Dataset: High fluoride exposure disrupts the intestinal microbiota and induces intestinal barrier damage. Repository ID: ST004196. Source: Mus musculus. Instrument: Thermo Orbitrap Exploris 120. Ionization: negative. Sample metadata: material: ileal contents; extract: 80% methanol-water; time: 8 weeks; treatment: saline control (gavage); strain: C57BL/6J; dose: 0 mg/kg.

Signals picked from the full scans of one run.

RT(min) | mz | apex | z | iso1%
1.17 | 213.1241 | 1.6e6 | 1 | 13
1.17 | 357.1045 | 4.1e5 | - | -
1.17 | 285.9692 | 1.2e6 | - | -
1.17 | 173.0452 | 9.3e5 | - | -
1.17 | 279.9950 | 8.7e5 | - | -
1.20 | 87.0086 | 1.6e6 | - | -
1.20 | 117.0191 | 1.5e6 | - | -
1.22 | 181.0364 | 6.4e5 | 1 | 8
1.22 | 320.0729 | 6.7e5 | 1 | 15
1.22 | 293.0541 | 6.5e5 | 1 | 12
1.22 | 257.0775 | 6.2e5 | 1 | 12
1.22 | 303.0828 | 6.6e5 | 1 | 13
1.22 | 214.0176 | 5.7e5 | 1 | 8
1.23 | 238.0209 | 7.9e5 | 1 | 7
1.24 | 87.0086 | 1.6e6 | - | -
1.24 | 75.0086 | 1.4e6 | - | -
1.25 | 117.0191 | 8.0e5 | - | -
1.26 | 346.1248 | 6.0e5 | 1 | 13
1.28 | 75.0087 | 1.4e6 | - | -
1.28 | 194.0490 | 1.3e6 | - | -
1.29 | 87.0086 | 1.6e6 | - | -
1.32 | 288.1197 | 1.2e6 | 1 | 12
1.32 | 295.1030 | 1.1e6 | 1 | 10
1.35 | 87.0086 | 1.6e6 | - | -
1.36 | 293.0542 | 6.1e5 | 1 | 11
1.37 | 257.0776 | 1.2e6 | - | -
1.37 | 196.8846 | 4.5e5 | - | -
1.38 | 303.0829 | 6.2e5 | - | -
1.39 | 87.0086 | 1.7e6 | - | -
1.39 | 296.0994 | 7.3e5 | - | -
1.39 | 75.0087 | 1.4e6 | - | -
1.43 | 87.0086 | 1.6e6 | - | -
1.46 | 87.0086 | 1.6e6 | - | -
1.46 | 75.0087 | 1.3e6 | - | -
1.47 | 281.0887 | 1.1e6 | 1 | 13
1.49 | 270.1203 | 4.7e5 | 1 | 11
1.52 | 87.0086 | 1.6e6 | - | -
1.52 | 215.1397 | 5.6e5 | 1 | 12
1.53 | 207.9308 | 5.6e5 | - | -
1.55 | 205.8394 | 4.8e5 | - | -
1.57 | 75.0086 | 1.4e6 | - | -
1.57 | 87.0086 | 1.7e6 | - | -
1.59 | 197.8076 | 2.4e6 | - | -
1.59 | 199.8046 | 1.2e6 | - | -
1.60 | 75.0086 | 1.4e6 | - | -
1.61 | 365.9469 | 1.1e6 | - | -
1.61 | 401.9236 | 2.6e6 | 1 | 13
1.61 | 195.8106 | 2.0e6 | - | -
1.61 | 367.9439 | 6.3e5 | - | -
1.61 | 194.8895 | 5.6e5 | - | -
1.62 | 162.8388 | 1.8e6 | - | -
1.62 | 164.8358 | 6.9e5 | - | -
1.62 | 375.9758 | 4.7e5 | - | -
1.62 | 339.0492 | 9.0e5 | - | -
1.62 | 387.0123 | 8.4e5 | 1 | 21
1.63 | 341.0067 | 7.1e5 | - | -
1.63 | 519.1490 | 4.7e5 | 1 | 21
1.63 | 329.0983 | 4.1e5 | - | -
1.63 | 386.0044 | 8.6e5 | - | -
1.64 | 331.1140 | 9.8e5 | 1 | 17
1.64 | 321.9648 | 4.1e5 | - | -
1.64 | 160.8417 | 1.9e6 | 1 | 4
1.64 | 405.9175 | 7.5e5 | - | -
1.65 | 88.9879 | 1.4e6 | - | -
1.66 | 267.0730 | 6.7e5 | - | -
1.67 | 75.0086 | 1.4e6 | - | -
1.67 | 190.9281 | 3.1e6 | - | -
1.67 | 112.9370 | 2.4e6 | - | -
1.68 | 87.0086 | 1.7e6 | - | -
1.68 | 180.8993 | 4.6e5 | - | -
1.69 | 75.0086 | 1.4e6 | - | -
1.69 | 336.8580 | 4.5e5 | 1 | 12
1.70 | 187.8607 | 3.2e6 | 1 | 2
1.71 | 235.9257 | 1.4e6 | - | -
1.71 | 198.9360 | 7.3e5 | - | -
1.72 | 189.8577 | 2.2e6 | - | -
1.72 | 207.8364 | 4.8e5 | - | -
1.72 | 214.8798 | 8.2e5 | - | -
1.73 | 146.9383 | 1.5e6 | - | -
1.75 | 87.0086 | 1.7e6 | - | -
1.75 | 75.0086 | 1.4e6 | - | -
1.76 | 278.0626 | 1.2e6 | - | -
1.77 | 215.0324 | 7.0e5 | - | -
1.77 | 406.1610 | 2.0e6 | 1 | 23
1.77 | 474.0722 | 1.1e6 | - | -
1.77 | 496.0058 | 5.2e5 | 1 | 27
1.77 | 232.0587 | 5.1e5 | - | -
1.77 | 813.1513 | 4.8e5 | - | -
1.77 | 477.1720 | 3.9e5 | 1 | 29
1.78 | 112.9370 | 2.7e6 | - | -
1.78 | 593.1457 | 1.7e6 | - | -
1.78 | 548.2563 | 1.2e6 | 1 | 27
1.78 | 318.0091 | 6.2e5 | 1 | 16
1.78 | 437.0824 | 5.7e5 | 1 | 23
1.78 | 428.0666 | 5.3e5 | - | -
1.78 | 549.1506 | 4.0e5 | 1 | 42
1.78 | 283.0678 | 6.4e5 | - | -
1.79 | 229.1189 | 7.2e5 | 1 | 11
1.79 | 427.0792 | 5.6e5 | 1 | 26
1.79 | 419.0457 | 3.0e6 | 1 | 22
1.79 | 430.0777 | 2.2e6 | 1 | 29
1.79 | 712.2189 | 2.0e6 | 1 | 41
1.79 | 548.1479 | 1.3e6 | - | -
1.79 | 235.0720 | 8.8e5 | 1 | 14
1.79 | 594.1488 | 5.7e5 | - | -
1.79 | 583.1168 | 5.4e5 | 1 | 32
1.79 | 497.0619 | 3.9e5 | - | -
1.80 | 299.9726 | 2.6e6 | 1 | 12
1.80 | 188.0924 | 6.6e5 | - | -
1.80 | 187.0608 | 3.9e5 | - | -
1.80 | 351.0042 | 4.1e5 | - | -
1.80 | 218.0125 | 3.9e5 | - | -
1.81 | 217.1190 | 1.8e6 | 1 | 11
1.82 | 205.0714 | 5.2e5 | - | -
1.82 | 75.0086 | 1.4e6 | - | -
1.85 | 308.9936 | 4.3e5 | - | -
1.85 | 316.9627 | 4.2e5 | - | -
1.87 | 115.0398 | 8.3e5 | - | -
1.87 | 271.0752 | 4.5e5 | - | -
1.89 | 115.0398 | 7.7e5 | 1 | 7
1.90 | 75.0086 | 1.4e6 | - | -
1.91 | 115.0398 | 7.4e5 | - | -
1.96 | 75.0086 | 1.3e6 | - | -
1.99 | 201.1241 | 5.2e5 | 1 | 11
2.02 | 75.0086 | 1.3e6 | - | -
2.06 | 88.9879 | 1.2e6 | - | -
2.08 | 112.9854 | 5.0e5 | - | -
2.09 | 225.0877 | 1.7e6 | 1 | 11
2.15 | 75.0086 | 1.3e6 | - | -
2.18 | 146.9383 | 1.5e6 | - | -
2.20 | 88.9879 | 1.1e6 | - | -
2.23 | 75.0087 | 1.3e6 | - | -
2.24 | 259.1295 | 4.0e5 | - | -
2.24 | 189.8577 | 2.2e6 | - | -
2.25 | 146.9383 | 1.5e6 | - | -
2.25 | 117.0191 | 4.1e5 | - | -
2.27 | 146.9384 | 1.5e6 | - | -
2.29 | 75.0087 | 1.4e6 | - | -
2.29 | 198.9360 | 7.6e5 | - | -
2.29 | 207.9308 | 5.5e5 | - | -
2.29 | 112.9854 | 5.0e5 | - | -
2.31 | 180.8993 | 5.2e5 | - | -
2.32 | 146.9383 | 1.5e6 | - | -
2.32 | 214.8797 | 1.1e6 | - | -
2.34 | 336.8581 | 6.0e5 | 1 | 10
2.41 | 382.0995 | 1.7e6 | - | -
2.43 | 88.9879 | 9.5e5 | 1 | 3
2.44 | 75.0086 | 1.3e6 | - | -
2.50 | 88.9879 | 1.0e6 | - | -
2.52 | 96.9599 | 1.0e6 | - | -
2.53 | 112.9854 | 5.1e5 | - | -
2.54 | 75.0086 | 1.3e6 | - | -
2.59 | 96.9599 | 9.9e5 | - | -
2.60 | 88.9879 | 1.2e6 | - | -
2.61 | 75.0086 | 1.3e6 | - | -
2.62 | 227.1398 | 8.5e5 | - | -
2.62 | 117.0191 | 3.9e5 | - | -
2.62 | 96.9599 | 9.6e5 | - | -
2.66 | 96.9599 | 9.1e5 | - | -
2.66 | 245.1138 | 4.2e5 | 1 | 12
2.67 | 117.0191 | 4.0e5 | - | -
2.68 | 75.0086 | 1.3e6 | - | -
2.68 | 112.9854 | 5.7e5 | - | -
2.69 | 75.0086 | 1.4e6 | - | -
2.71 | 87.0086 | 1.7e6 | - | -
2.71 | 205.8394 | 7.9e5 | - | -
2.72 | 199.8047 | 1.2e6 | - | -
2.72 | 207.8364 | 7.6e5 | - | -
2.73 | 259.1295 | 6.2e5 | 1 | 11
2.73 | 215.8682 | 4.3e5 | - | -
2.75 | 194.0455 | 4.9e5 | - | -
2.75 | 235.9257 | 1.5e6 | - | -
2.77 | 197.8076 | 2.4e6 | - | -
2.77 | 195.8106 | 1.9e6 | - | -
2.77 | 96.9599 | 7.3e5 | - | -
2.79 | 112.9854 | 5.1e5 | - | -
2.81 | 184.0612 | 8.6e5 | 1 | 9
2.83 | 112.9854 | 5.4e5 | - | -
2.84 | 75.0086 | 1.4e6 | - | -
2.84 | 359.0975 | 6.0e5 | 1 | 20
2.86 | 75.0086 | 1.4e6 | - | -
2.86 | 227.1034 | 9.2e5 | 1 | 12
2.86 | 245.1139 | 2.4e6 | 1 | 11
2.87 | 96.9599 | 6.6e5 | - | -
2.87 | 229.1554 | 9.7e5 | 1 | 14
2.90 | 346.1611 | 5.8e5 | 1 | 15
2.93 | 316.1508 | 4.9e5 | 1 | 16
2.94 | 75.0086 | 1.4e6 | - | -
2.95 | 239.9968 | 1.1e6 | 1 | 10
2.95 | 112.9854 | 5.3e5 | - | -
2.95 | 302.1352 | 6.9e5 | 1 | 11
2.97 | 242.0125 | 4.4e5 | 1 | 11
2.97 | 117.0555 | 1.3e6 | 1 | 5
2.97 | 279.0842 | 9.1e5 | 1 | 11
2.99 | 227.1398 | 1.3e6 | 1 | 12
2.99 | 359.0977 | 5.5e5 | 1 | 20
3.01 | 251.1034 | 5.1e5 | 1 | 12
3.01 | 176.0384 | 9.3e5 | - | -
3.01 | 447.1138 | 7.1e5 | 1 | 23
3.03 | 472.1581 | 5.1e5 | 1 | 19
